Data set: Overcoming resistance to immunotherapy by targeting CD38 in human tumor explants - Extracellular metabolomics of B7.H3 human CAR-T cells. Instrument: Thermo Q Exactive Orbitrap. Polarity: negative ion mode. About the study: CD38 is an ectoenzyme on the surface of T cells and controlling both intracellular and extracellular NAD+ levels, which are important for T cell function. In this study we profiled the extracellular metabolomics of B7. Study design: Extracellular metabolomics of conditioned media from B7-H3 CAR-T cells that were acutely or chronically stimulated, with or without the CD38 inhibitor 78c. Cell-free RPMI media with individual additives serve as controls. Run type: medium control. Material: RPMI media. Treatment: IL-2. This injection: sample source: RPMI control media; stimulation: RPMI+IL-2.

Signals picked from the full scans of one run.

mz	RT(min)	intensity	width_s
312.893	18.08	2.3e5	9
750.711	18.10	1.9e6	7
856.676	18.10	1.8e6	7
328.888	18.10	1.2e6	12
477.810	18.10	1.2e6	7
684.739	18.10	9.0e5	7
583.775	18.10	8.8e5	5
603.771	18.10	7.5e5	6
656.754	18.10	6.0e5	8
978.614	18.10	5.9e5	5
717.724	18.10	5.2e5	7
770.709	18.10	3.6e5	5
940.659	18.10	3.3e5	6
858.678	18.10	3.1e5	8
622.763	18.10	3.1e5	7
272.900	18.10	2.7e5	14
964.641	18.10	2.4e5	5
220.944	18.10	2.3e5	12
372.877	18.10	2.2e5	8
173.957	18.10	2.2e5	6
391.842	18.12	1.2e6	7
872.649	18.12	9.9e5	7
766.685	18.12	9.4e5	8
516.797	18.12	8.6e5	9
611.759	18.12	6.3e5	5
580.771	18.12	4.0e5	9
705.715	18.12	4.0e5	6
592.761	18.12	2.9e5	5
874.649	18.12	2.7e5	6
206.928	18.12	2.6e5	14
286.896	18.12	2.5e5	9
371.846	18.14	1.8e6	8
660.719	18.14	1.6e6	8
493.784	18.14	6.5e5	8
485.797	18.14	6.3e5	7
888.623	18.14	6.0e5	7
652.731	18.14	5.9e5	7
619.746	18.14	5.4e5	6
664.740	18.14	5.1e5	7
672.728	18.14	4.7e5	5
591.761	18.14	4.5e5	8
218.926	18.14	4.1e5	10
596.744	18.14	4.1e5	8
364.361	18.14	4.0e5	7
607.735	18.14	3.9e5	7
410.833	18.14	3.7e5	10
700.712	18.14	3.7e5	9
994.587	18.14	3.6e5	6
425.330	18.14	3.3e5	7
733.697	18.14	3.2e5	5
890.621	18.14	2.8e5	3
680.717	18.14	2.6e5	5
702.712	18.14	2.2e5	6
594.746	18.16	1.9e6	8
288.895	18.16	1.8e6	13
222.923	18.16	1.5e6	13
161.957	18.16	1.1e6	15
440.802	18.16	1.0e6	10
379.833	18.16	9.4e5	6
532.771	18.16	8.4e5	10
782.659	18.16	7.2e5	8
300.872	18.16	5.8e5	13
344.862	18.16	5.5e5	13
261.882	18.16	5.4e5	14
599.748	18.16	4.6e5	7
713.702	18.16	4.6e5	7
627.733	18.16	4.3e5	7
399.829	18.16	4.1e5	8
904.597	18.16	4.0e5	9
202.940	18.16	3.9e5	13
638.737	18.16	3.2e5	8
612.720	18.16	3.0e5	9
158.950	18.16	2.6e5	16
282.902	18.16	2.5e5	13
244.930	18.16	2.4e5	12
721.688	18.16	2.1e5	7
694.667	18.16	2.0e5	10
676.694	18.18	9.0e5	9
798.632	18.18	5.0e5	9
668.705	18.18	3.4e5	7
388.851	18.18	3.0e5	9
716.686	18.18	3.0e5	7
635.720	18.18	2.6e5	7
729.676	18.18	2.4e5	5
610.722	18.20	7.8e5	10
426.807	18.20	4.7e5	12
501.771	18.20	3.6e5	8
920.571	18.20	3.1e5	9
654.711	18.20	2.9e5	10
615.724	18.20	2.8e5	8
732.660	18.20	2.4e5	9
684.680	18.20	2.1e5	8
534.769	18.20	2.0e5	12
504.755	18.21	1.7e6	12
304.869	18.21	1.5e6	14
570.728	18.21	1.5e6	12
548.745	18.21	6.7e5	12
692.668	18.21	5.5e5	10
282.887	18.21	5.3e5	14
572.726	18.21	5.0e5	10
506.753	18.21	4.8e5	14
626.695	18.21	4.2e5	13
360.835	18.21	3.0e5	13
404.825	18.21	3.0e5	14
814.606	18.21	2.8e5	13
623.711	18.21	2.7e5	7
387.820	18.21	2.4e5	8
510.757	18.21	2.0e5	7
509.758	18.21	2.0e5	8
566.718	18.21	2.0e5	12
550.743	18.21	1.9e5	12
119.001	18.23	5.8e5	19
442.781	18.23	3.9e5	13
238.897	18.23	3.4e5	16
588.700	18.23	2.6e5	16
177.931	18.23	2.5e5	16
306.867	18.23	2.3e5	13
631.698	18.23	2.0e5	8
278.851	18.25	2.0e6	14
480.737	18.25	1.2e6	15
586.701	18.25	9.2e5	13
520.729	18.25	7.0e5	14
162.947	18.25	6.6e5	21
564.720	18.25	4.8e5	12
196.906	18.25	4.6e5	16
482.735	18.25	4.5e5	14
420.799	18.25	2.8e5	13
522.727	18.25	2.7e5	14
322.841	18.25	2.7e5	13
830.579	18.25	2.4e5	14
670.684	18.25	2.3e5	10
220.876	18.25	2.1e5	12
642.669	18.25	2.1e5	12
936.543	18.25	2.1e5	10
320.843	18.27	1.1e6	15
602.675	18.27	3.7e5	18
294.825	18.27	3.5e5	13
145.062	18.27	3.0e5	6
260.905	18.27	2.9e5	14
298.861	18.27	2.5e5	14
517.744	18.27	2.2e5	7
254.871	18.27	1.9e5	13
154.915	18.29	1.7e6	17
141.973	18.29	6.8e5	22
414.765	18.29	6.8e5	14
216.915	18.29	6.5e5	19
97.984	18.29	4.7e5	23
456.776	18.29	3.6e5	12
708.641	18.29	3.1e5	14
416.763	18.29	3.0e5	15
74.968	18.29	2.2e5	20
336.817	18.31	5.8e5	13
156.913	18.31	2.5e5	17
458.755	18.31	2.2e5	13
580.694	18.31	2.1e5	14
277.856	18.31	1.9e5	14
72.970	18.33	2.3e6	22
292.827	18.33	1.1e6	14
374.773	18.33	3.7e5	15
496.711	18.33	3.3e5	13
536.703	18.33	2.6e5	16
96.969	18.41	6.1e5	31
94.993	18.57	7.8e5	25
416.841	18.73	8.8e5	29
456.834	18.73	4.1e5	19
522.805	18.73	2.2e5	19
350.870	18.75	1.0e6	34
109.040	18.83	3.1e5	5
111.020	18.83	2.9e5	5
86.025	18.83	2.8e5	5
96.009	18.83	2.8e5	5
99.020	18.83	2.5e5	5
100.004	18.83	2.5e5	7
125.035	18.83	2.1e5	5
116.928	18.87	2.0e6	14
334.896	18.93	1.3e6	32
400.868	18.93	1.2e6	5
184.968	18.93	1.1e6	5
294.903	18.93	1.0e6	24
206.949	18.93	6.7e5	5
268.924	18.93	6.5e5	36
347.885	18.93	4.6e5	5
312.914	18.93	4.0e5	8
440.860	18.93	3.8e5	13
367.882	18.93	3.3e5	5
506.831	18.93	2.1e5	5
94.993	18.97	9.0e5	28
109.040	19.07	2.8e5	6
83.025	19.11	2.5e5	5
94.993	19.23	9.4e5	8
116.959	19.47	3.7e5	10
84.009	19.51	3.6e5	10
94.993	19.93	1.2e6	6
